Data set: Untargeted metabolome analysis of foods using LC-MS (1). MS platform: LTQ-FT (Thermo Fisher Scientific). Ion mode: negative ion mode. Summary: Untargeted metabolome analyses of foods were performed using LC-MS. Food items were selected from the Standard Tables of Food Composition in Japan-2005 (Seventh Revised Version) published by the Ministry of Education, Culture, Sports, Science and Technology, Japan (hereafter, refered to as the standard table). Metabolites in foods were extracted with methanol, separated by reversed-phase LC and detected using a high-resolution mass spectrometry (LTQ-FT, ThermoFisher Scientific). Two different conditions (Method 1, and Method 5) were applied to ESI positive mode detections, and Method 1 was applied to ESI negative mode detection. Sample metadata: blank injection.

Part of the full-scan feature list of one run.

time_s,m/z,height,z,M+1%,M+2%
6227,395.239,8.9e2,-,-,-
6227,573.233,7.0e2,-,-,-
6227,399.216,6.2e2,-,-,-
6229,450.226,1.1e3,-,-,-
6229,489.208,7.3e2,-,-,-
6232,593.260,9.6e2,-,-,-
6232,417.287,8.3e2,-,-,-
6234,704.570,1.5e3,-,-,-
6234,561.233,9.7e2,-,-,-
6234,377.273,9.5e2,-,-,-
6234,587.253,8.6e2,-,-,-
6234,127.332,6.6e2,-,-,-
6234,653.280,5.7e2,-,-,-
6237,442.267,1.6e3,-,-,-
6237,353.216,1.4e3,-,-,-
6237,591.243,9.2e2,-,-,-
6240,453.264,1.5e3,-,-,-
6240,518.591,1.2e3,-,-,-
6240,501.230,6.9e2,-,-,-
6242,541.251,1.4e3,-,-,-
6242,359.263,1.3e3,-,-,-
6242,564.134,1.2e3,-,-,-
6242,675.334,1.0e3,-,-,-
6242,737.498,9.9e2,-,-,-
6242,711.269,9.5e2,-,-,-
6242,303.200,8.7e2,-,-,-
6245,283.228,5.8e2,-,-,-
6248,477.359,1.8e3,-,-,-
6248,769.487,1.2e3,-,-,-
6248,576.319,1.2e3,-,-,-
6248,779.519,1.1e3,-,-,-
6248,383.257,9.8e2,-,-,-
6248,1165.992,8.8e2,-,-,-
6248,649.286,7.4e2,-,-,-
6248,444.264,7.2e2,-,-,-
6248,327.291,6.3e2,-,-,-
6250,459.200,1.2e3,-,-,-
6250,577.318,9.1e2,-,-,-
6250,463.344,8.5e2,-,-,-
6250,849.077,8.4e2,-,-,-
